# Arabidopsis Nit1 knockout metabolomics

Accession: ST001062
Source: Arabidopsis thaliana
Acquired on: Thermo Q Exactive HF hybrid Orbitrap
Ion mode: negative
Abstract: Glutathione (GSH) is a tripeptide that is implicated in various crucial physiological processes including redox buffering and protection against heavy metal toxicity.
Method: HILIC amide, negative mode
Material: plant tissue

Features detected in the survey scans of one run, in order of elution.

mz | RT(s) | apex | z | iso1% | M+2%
61.580 | 134 | 6.9e5 | - | - | -
84.008 | 135 | 9.1e5 | - | - | -
61.581 | 136 | 6.8e5 | - | - | -
174.040 | 136 | 4.0e6 | - | - | -
61.398 | 136 | 9.2e5 | - | - | -
420.152 | 137 | 3.8e6 | 1 | 26 | -
237.036 | 137 | 2.6e6 | - | - | -
87.007 | 137 | 1.8e6 | - | - | -
446.167 | 137 | 1.2e6 | - | - | -
410.167 | 138 | 8.6e5 | - | - | -
448.110 | 138 | 2.0e6 | - | - | -
326.110 | 139 | 8.6e5 | - | - | -
449.113 | 140 | 5.5e5 | - | - | -
364.115 | 140 | 4.6e5 | - | - | -
396.105 | 141 | 4.1e6 | - | - | -
282.902 | 141 | 6.8e5 | - | - | -
164.937 | 141 | 4.4e5 | - | - | -
231.943 | 141 | 4.1e5 | - | - | -
175.024 | 142 | 7.6e5 | - | - | -
442.093 | 142 | 3.5e5 | - | - | -
254.015 | 142 | 6.7e5 | - | - | -
103.919 | 142 | 6.5e5 | - | - | -
116.927 | 142 | 5.5e5 | - | - | -
263.016 | 143 | 1.6e6 | - | - | -
397.108 | 143 | 8.8e5 | - | - | -
162.913 | 143 | 6.8e5 | - | - | -
236.005 | 143 | 5.9e5 | - | - | -
293.167 | 143 | 6.5e5 | - | - | -
412.082 | 143 | 4.4e5 | - | - | -
61.725 | 145 | 6.9e5 | - | - | -
62.250 | 145 | 6.5e5 | - | - | -
62.583 | 146 | 8.7e5 | - | - | -
424.137 | 146 | 6.3e5 | - | - | -
182.045 | 147 | 1.1e6 | - | - | -
162.913 | 147 | 6.5e5 | - | - | -
61.581 | 147 | 1.0e6 | - | - | -
62.397 | 147 | 9.3e5 | - | - | -
173.008 | 148 | 5.1e5 | - | - | -
286.897 | 148 | 5.3e5 | - | - | -
274.120 | 149 | 4.2e6 | - | - | -
62.121 | 149 | 2.1e6 | - | - | -
61.983 | 150 | 2.2e6 | - | - | -
359.078 | 150 | 4.3e5 | - | - | -
346.078 | 151 | 1.6e6 | - | - | -
175.024 | 151 | 1.2e6 | - | - | -
213.916 | 151 | 7.7e5 | - | - | -
429.064 | 151 | 4.7e5 | - | - | -
432.155 | 151 | 4.3e5 | - | - | -
242.899 | 155 | 2.8e5 | - | - | -
415.100 | 155 | 6.0e5 | - | - | -
195.052 | 156 | 1.4e6 | - | - | -
336.058 | 156 | 7.0e5 | - | - | -
432.188 | 158 | 1.8e6 | 1 | 29 | -
303.887 | 158 | 7.7e5 | - | - | -
420.151 | 158 | 7.4e5 | - | - | -
164.937 | 158 | 2.7e5 | - | - | -
62.399 | 158 | 3.7e5 | - | - | -
61.590 | 161 | 3.0e5 | - | - | -
62.587 | 163 | 1.9e6 | - | - | -
61.395 | 163 | 1.8e6 | - | - | -
103.919 | 164 | 1.2e6 | - | - | -
200.020 | 164 | 7.5e5 | - | - | -
110.975 | 164 | 6.2e5 | - | - | -
254.015 | 164 | 3.1e5 | - | - | -
265.912 | 164 | 1.2e6 | - | - | -
446.167 | 164 | 9.7e5 | - | - | -
193.910 | 164 | 2.9e5 | - | - | -
362.073 | 165 | 2.2e6 | - | - | -
62.388 | 165 | 3.6e5 | - | - | -
173.008 | 165 | 3.2e5 | - | - | -
396.105 | 166 | 1.1e6 | - | - | -
239.903 | 166 | 1.6e6 | - | - | -
115.920 | 166 | 6.3e5 | - | - | -
241.911 | 166 | 2.8e6 | - | - | -
286.897 | 166 | 2.9e5 | - | - | -
100.932 | 167 | 6.7e5 | - | - | -
240.902 | 167 | 1.8e6 | - | - | -
61.395 | 168 | 1.8e6 | - | - | -
282.902 | 170 | 1.0e6 | - | - | -
197.906 | 170 | 7.6e5 | - | - | -
336.058 | 170 | 7.7e5 | - | - | -
247.892 | 170 | 5.7e5 | - | - | -
415.049 | 171 | 2.9e6 | - | - | -
324.057 | 171 | 2.5e6 | - | - | -
188.903 | 173 | 1.1e6 | - | - | -
116.927 | 173 | 7.1e5 | - | - | -
164.937 | 173 | 5.1e5 | - | - | -
110.975 | 173 | 2.6e5 | - | - | -
425.069 | 174 | 3.7e6 | - | - | -
62.587 | 174 | 2.1e6 | - | - | -
200.019 | 174 | 6.2e5 | - | - | -
61.396 | 176 | 1.4e6 | - | - | -
212.075 | 177 | 1.1e6 | - | - | -
408.042 | 178 | 6.1e5 | - | - | -
450.198 | 179 | 3.8e6 | 1 | 18 | -
385.114 | 179 | 3.1e6 | 1 | 23 | -
112.027 | 179 | 1.8e6 | - | - | -
112.030 | 179 | 9.2e5 | - | - | -
290.063 | 179 | 8.2e5 | - | - | -
345.046 | 179 | 7.8e5 | - | - | -
299.892 | 179 | 3.1e5 | - | - | -
193.910 | 179 | 2.8e5 | - | - | -
363.077 | 179 | 2.7e5 | - | - | -
197.906 | 181 | 7.5e5 | - | - | -
241.911 | 182 | 3.7e6 | - | - | -
582.183 | 182 | 9.8e5 | - | - | -
164.937 | 182 | 3.6e5 | - | - | -
254.016 | 182 | 3.5e5 | - | - | -
242.899 | 182 | 3.1e5 | - | - | -
248.894 | 182 | 6.0e5 | - | - | -
159.029 | 185 | 5.5e5 | - | - | -
62.588 | 186 | 2.0e6 | - | - | -
237.140 | 186 | 1.3e6 | - | - | -
269.907 | 186 | 3.1e6 | - | - | -
303.887 | 186 | 2.0e6 | - | - | -
240.036 | 186 | 1.3e6 | - | - | -
282.902 | 186 | 1.0e6 | - | - | -
100.932 | 186 | 7.5e5 | - | - | -
229.081 | 187 | 1.4e6 | - | - | -
265.912 | 187 | 1.0e6 | - | - | -
182.045 | 187 | 7.1e5 | - | - | -
304.245 | 187 | 5.8e5 | - | - | -
61.396 | 188 | 1.5e6 | - | - | -
144.922 | 188 | 3.0e5 | - | - | -
212.075 | 189 | 9.0e5 | - | - | -
61.395 | 191 | 2.2e6 | - | - | -
415.049 | 191 | 8.5e5 | - | - | -
362.073 | 191 | 6.3e5 | - | - | -
128.034 | 191 | 2.8e6 | - | - | -
175.024 | 191 | 2.6e6 | - | - | -
203.019 | 191 | 8.7e5 | - | - | -
263.016 | 191 | 7.3e5 | - | - | -
115.920 | 191 | 3.5e5 | - | - | -
211.024 | 192 | 2.6e6 | - | - | -
149.912 | 192 | 7.0e5 | - | - | -
241.892 | 192 | 4.0e5 | - | - | -
61.579 | 193 | 6.6e5 | - | - | -
62.588 | 193 | 2.1e6 | - | - | -
62.388 | 194 | 3.5e5 | - | - | -
62.399 | 196 | 7.0e5 | - | - | -
269.907 | 196 | 1.4e6 | - | - | -
254.015 | 196 | 3.8e5 | - | - | -
164.937 | 196 | 6.2e5 | - | - | -
62.587 | 198 | 2.3e6 | - | - | -
103.919 | 198 | 1.8e6 | - | - | -
124.983 | 198 | 2.6e6 | - | - | -
116.927 | 198 | 6.5e5 | - | - | -
450.199 | 199 | 3.6e6 | 1 | 26 | -
188.903 | 199 | 8.2e5 | - | - | -
60.475 | 199 | 3.1e5 | - | - | -
162.913 | 199 | 2.9e5 | - | - | -
61.395 | 200 | 2.0e6 | - | - | -
269.907 | 200 | 2.2e6 | - | - | -
197.906 | 200 | 9.1e5 | - | - | -
182.045 | 200 | 7.5e5 | - | - | -
63.992 | 200 | 7.3e5 | - | - | -
112.030 | 200 | 4.1e5 | - | - | -
213.916 | 201 | 2.8e6 | - | - | -
239.903 | 201 | 2.0e6 | - | - | -
345.046 | 201 | 1.5e6 | - | - | -
408.042 | 201 | 9.0e5 | - | - | -
247.892 | 201 | 7.5e5 | - | - | -
283.103 | 201 | 3.5e5 | - | - | -
353.084 | 201 | 3.3e5 | - | - | -
287.041 | 201 | 3.0e5 | - | - | -
385.114 | 201 | 1.1e6 | - | - | -
112.027 | 201 | 6.3e5 | - | - | -
128.034 | 202 | 2.4e6 | - | - | -
248.894 | 202 | 2.7e5 | - | - | -
197.906 | 205 | 1.1e6 | - | - | -
61.590 | 206 | 3.4e5 | - | - | -
416.084 | 206 | 2.4e6 | - | - | -
62.588 | 207 | 2.3e6 | - | - | -
193.910 | 207 | 6.3e5 | - | - | -
247.947 | 208 | 3.7e6 | - | - | -
61.395 | 208 | 2.4e6 | - | - | -
265.912 | 208 | 9.0e5 | - | - | -
451.071 | 208 | 8.3e5 | - | - | -
425.069 | 208 | 6.5e5 | - | - | -
451.202 | 208 | 2.7e5 | - | - | -
62.399 | 209 | 7.6e5 | - | - | -
61.853 | 210 | 3.8e6 | - | - | -
62.122 | 210 | 3.4e6 | - | - | -
124.983 | 210 | 3.2e6 | - | - | -
61.579 | 210 | 6.8e5 | - | - | -
240.902 | 211 | 2.4e6 | - | - | -
62.587 | 211 | 2.3e6 | - | - | -
61.395 | 211 | 2.2e6 | - | - | -
303.887 | 211 | 2.1e6 | - | - | -
269.907 | 211 | 1.7e6 | - | - | -
103.919 | 211 | 1.6e6 | - | - | -
186.905 | 211 | 1.4e6 | - | - | -
116.927 | 211 | 1.0e6 | - | - | -
100.932 | 211 | 7.8e5 | - | - | -
115.919 | 211 | 6.9e5 | - | - | -
62.388 | 211 | 5.9e5 | - | - | -
276.868 | 212 | 6.9e5 | - | - | -
61.395 | 212 | 2.4e6 | - | - | -
282.902 | 213 | 8.2e5 | - | - | -
61.395 | 215 | 2.1e6 | - | - | -
309.101 | 215 | 3.9e6 | - | - | -
281.070 | 215 | 3.0e6 | - | - | -
122.975 | 215 | 2.8e6 | - | - | -
269.907 | 215 | 2.0e6 | - | - | -
164.986 | 215 | 1.9e6 | - | - | -
451.071 | 215 | 1.8e6 | - | - | -
200.020 | 215 | 1.7e6 | - | - | -
426.068 | 215 | 1.5e6 | - | - | -
289.020 | 215 | 1.4e6 | - | - | -
297.138 | 215 | 1.2e6 | - | - | -
256.046 | 215 | 1.1e6 | - | - | -
149.027 | 215 | 1.1e6 | - | - | -
127.003 | 215 | 8.5e5 | - | - | -
96.959 | 215 | 3.5e5 | - | - | -
183.029 | 215 | 3.3e5 | - | - | -
815.500 | 216 | 2.5e6 | 1 | 32 | -
741.473 | 216 | 1.6e6 | - | - | -
295.086 | 216 | 1.5e6 | - | - | -
743.488 | 216 | 1.4e6 | 1 | 20 | -
175.024 | 216 | 1.0e6 | - | - | -
270.048 | 216 | 9.4e5 | - | - | -
281.099 | 216 | 7.6e5 | - | - | -
138.019 | 216 | 7.6e5 | - | - | -
287.041 | 216 | 6.6e5 | - | - | -
100.932 | 216 | 1.5e6 | - | - | -
91.002 | 217 | 1.7e6 | - | - | -
115.003 | 217 | 1.6e6 | - | - | -
263.016 | 217 | 1.5e6 | - | - | -
218.103 | 217 | 3.9e5 | - | - | -
87.007 | 217 | 3.5e5 | - | - | -
464.178 | 217 | 3.2e5 | - | - | -
214.880 | 217 | 2.6e6 | 1 | 3 | 30
100.932 | 217 | 1.8e6 | - | - | -
134.894 | 217 | 9.5e5 | - | - | -
132.867 | 217 | 9.4e5 | - | - | -
222.830 | 217 | 6.7e5 | - | - | -
224.827 | 217 | 6.7e5 | - | - | -
231.932 | 217 | 6.3e5 | - | - | -
101.023 | 217 | 5.2e5 | - | - | -
117.018 | 217 | 5.2e5 | - | - | -
144.922 | 217 | 5.0e5 | - | - | -
397.146 | 217 | 4.9e5 | - | - | -
133.013 | 217 | 4.3e5 | - | - | -
168.886 | 217 | 3.9e5 | - | - | -
149.045 | 217 | 3.8e5 | - | - | -
133.066 | 217 | 3.3e5 | - | - | -
105.018 | 217 | 3.2e5 | - | - | -
258.043 | 217 | 2.9e5 | - | - | -
155.865 | 217 | 2.6e5 | - | - | -
273.084 | 219 | 2.7e5 | - | - | -
221.045 | 219 | 2.0e6 | 1 | 14 | -
385.114 | 219 | 1.1e6 | - | - | -
385.089 | 220 | 1.2e6 | 1 | 20 | -
99.008 | 220 | 4.3e5 | - | - | -
322.093 | 222 | 2.0e6 | 1 | 17 | -
203.997 | 222 | 7.8e5 | 1 | 7 | 6
197.807 | 223 | 2.9e6 | 1 | 2 | 45
416.084 | 223 | 2.4e6 | 1 | 20 | 4
195.810 | 223 | 2.3e6 | - | - | -
399.093 | 223 | 2.2e6 | 1 | 22 | 4
146.965 | 223 | 1.6e6 | - | - | -
433.208 | 223 | 1.2e6 | 1 | 22 | -
132.867 | 223 | 9.2e5 | - | - | -
134.894 | 223 | 6.6e5 | - | - | -
192.033 | 223 | 6.5e5 | - | - | -
152.034 | 223 | 6.0e5 | - | - | -
191.034 | 223 | 4.1e5 | 1 | 10 | -
63.991 | 223 | 4.0e5 | - | - | -
389.065 | 223 | 3.3e5 | 1 | 23 | 25
201.802 | 223 | 3.1e5 | - | - | -
219.044 | 223 | 4.0e6 | 1 | 7 | -
100.932 | 223 | 1.6e6 | - | - | -
115.003 | 223 | 1.1e6 | - | - | -
161.081 | 223 | 3.8e5 | - | - | -
106.980 | 223 | 3.1e5 | - | - | -
91.002 | 224 | 1.8e6 | - | - | -
280.046 | 224 | 1.4e6 | 1 | 14 | -
108.975 | 226 | 5.8e5 | - | - | -
128.009 | 228 | 1.3e6 | - | - | -
122.975 | 228 | 9.0e5 | - | - | -
207.932 | 228 | 6.3e5 | - | - | -
134.894 | 228 | 5.6e5 | - | - | -
101.023 | 228 | 4.9e5 | - | - | -
405.141 | 228 | 4.1e5 | - | - | -
493.103 | 228 | 3.9e5 | 1 | 17 | -
224.056 | 228 | 3.6e5 | - | - | -
344.099 | 229 | 8.9e5 | 1 | 14 | -
252.925 | 229 | 6.5e5 | - | - | -
299.008 | 229 | 6.5e5 | - | - | -
191.958 | 229 | 5.6e5 | - | - | -
236.951 | 229 | 5.1e5 | - | - | -
91.002 | 231 | 1.8e6 | - | - | -
493.175 | 232 | 2.0e6 | 1 | 25 | 3
115.003 | 232 | 7.6e5 | - | - | -
495.155 | 232 | 3.0e5 | 1 | 28 | -
142.998 | 232 | 1.1e6 | - | - | -
128.009 | 232 | 9.0e5 | - | - | -
108.975 | 232 | 8.7e5 | - | - | -
129.018 | 233 | 1.1e6 | - | - | -
122.024 | 233 | 7.5e5 | 1 | 8 | -
73.028 | 233 | 4.9e5 | - | - | -
448.183 | 234 | 3.1e6 | 1 | 21 | 2
431.192 | 234 | 2.7e6 | 1 | 22 | -
309.119 | 234 | 7.0e5 | - | - | -
397.147 | 234 | 2.8e5 | 1 | 8 | -
176.038 | 234 | 2.5e5 | - | - | -
100.932 | 235 | 1.3e6 | - | - | -
421.164 | 235 | 7.5e5 | 1 | 17 | 29
119.022 | 235 | 5.7e5 | - | - | -
115.003 | 235 | 6.8e5 | - | - | -
118.021 | 236 | 2.7e6 | - | - | -
132.867 | 237 | 1.2e6 | - | - | -
153.868 | 237 | 3.0e5 | - | - | -
73.028 | 238 | 3.9e6 | 1 | 3 | -
99.008 | 238 | 2.5e6 | 1 | 5 | -
91.002 | 238 | 1.8e6 | - | - | -
122.975 | 238 | 1.2e6 | - | - | -
129.018 | 238 | 9.4e5 | - | - | -
464.178 | 238 | 6.7e5 | 1 | 20 | -
450.162 | 238 | 6.4e5 | - | - | -
279.858 | 238 | 6.3e5 | - | - | -
447.187 | 238 | 3.4e5 | - | - | -
201.996 | 238 | 3.4e5 | - | - | -
378.113 | 238 | 3.3e5 | - | - | -
309.047 | 238 | 3.2e5 | 1 | 21 | -
273.002 | 238 | 2.9e5 | - | - | -
113.023 | 238 | 2.9e5 | - | - | -
131.034 | 238 | 2.7e5 | - | - | -
162.939 | 238 | 9.2e5 | - | - | -
394.099 | 238 | 7.3e5 | 1 | 19 | -
217.970 | 238 | 3.5e5 | - | - | -
277.861 | 239 | 5.9e5 | - | - | -
216.944 | 239 | 3.2e5 | - | - | -
253.093 | 239 | 2.4e6 | 1 | 9 | 1
91.002 | 239 | 1.9e6 | - | - | -
377.109 | 239 | 1.6e6 | - | - | -
189.076 | 239 | 5.7e5 | 1 | 14 | -
240.036 | 239 | 5.4e5 | 1 | 6 | -
101.023 | 239 | 5.0e5 | - | - | -
149.045 | 239 | 4.1e5 | - | - | -
367.080 | 239 | 2.6e5 | - | - | -
217.071 | 239 | 2.5e5 | - | - | -
100.003 | 240 | 1.8e6 | - | - | -
146.965 | 240 | 1.2e6 | - | - | -
61.996 | 240 | 3.6e5 | - | - | -
167.045 | 241 | 5.0e5 | - | - | -
213.017 | 241 | 5.0e5 | - | - | -
148.061 | 241 | 2.7e5 | - | - | -
122.975 | 243 | 1.2e6 | - | - | -
226.108 | 243 | 7.5e5 | - | - | -
171.029 | 243 | 3.5e5 | 1 | 11 | -
257.819 | 243 | 3.4e5 | - | - | -
181.071 | 243 | 2.8e6 | 1 | 6 | 1
135.065 | 243 | 4.5e5 | - | - | -
255.822 | 243 | 3.8e5 | - | - | -
171.042 | 243 | 2.7e5 | - | - | -
115.003 | 244 | 9.8e5 | - | - | -
385.089 | 245 | 6.7e5 | 1 | 16 | -
337.070 | 245 | 4.6e5 | 1 | 15 | 67
347.099 | 245 | 3.5e6 | 1 | 14 | -
147.065 | 245 | 2.7e6 | 1 | 7 | -
322.093 | 245 | 2.2e6 | 1 | 19 | 2
187.860 | 245 | 1.6e6 | 1 | 3 | 65
364.089 | 245 | 8.7e5 | 1 | 15 | -
186.113 | 245 | 4.2e5 | - | - | -
387.166 | 247 | 1.7e6 | - | - | -
388.053 | 247 | 2.6e5 | 1 | 20 | -
103.002 | 248 | 5.4e5 | - | - | -
146.938 | 248 | 2.7e5 | - | - | -
100.003 | 248 | 1.9e6 | - | - | -
350.037 | 248 | 1.4e6 | - | - | -
115.003 | 248 | 1.3e6 | - | - | -
111.008 | 248 | 6.3e5 | - | - | -
272.078 | 248 | 5.4e5 | 1 | 16 | -
335.073 | 248 | 5.2e5 | - | - | -
424.147 | 248 | 4.5e5 | 1 | 23 | -
388.170 | 248 | 3.4e5 | 1 | 20 | -
133.050 | 249 | 8.9e5 | 1 | 5 | -
404.120 | 249 | 8.7e5 | 1 | 15 | -
377.101 | 249 | 7.7e5 | 1 | 18 | 24
162.838 | 249 | 5.6e5 | - | - | -
190.928 | 249 | 3.0e5 | - | - | -
140.985 | 249 | 2.9e5 | - | - | -
101.023 | 250 | 5.0e5 | - | - | -
112.984 | 250 | 3.6e5 | - | - | -
253.039 | 250 | 2.6e5 | 1 | 26 | -
91.002 | 250 | 1.7e6 | 1 | 4 | -
145.013 | 250 | 8.6e5 | - | - | -
83.013 | 250 | 4.5e5 | - | - | -
353.859 | 251 | 3.0e5 | - | - | -
333.083 | 251 | 2.7e5 | - | - | -
100.003 | 252 | 2.1e6 | 1 | 4 | -
292.031 | 252 | 1.7e6 | - | - | -
243.051 | 252 | 1.5e6 | 1 | 11 | -
100.932 | 252 | 9.6e5 | - | - | -
323.018 | 252 | 6.6e5 | - | - | -
160.841 | 252 | 5.6e5 | - | - | -
140.985 | 252 | 5.3e5 | - | - | -
189.076 | 252 | 5.3e5 | - | - | -
227.019 | 252 | 4.8e5 | - | - | -
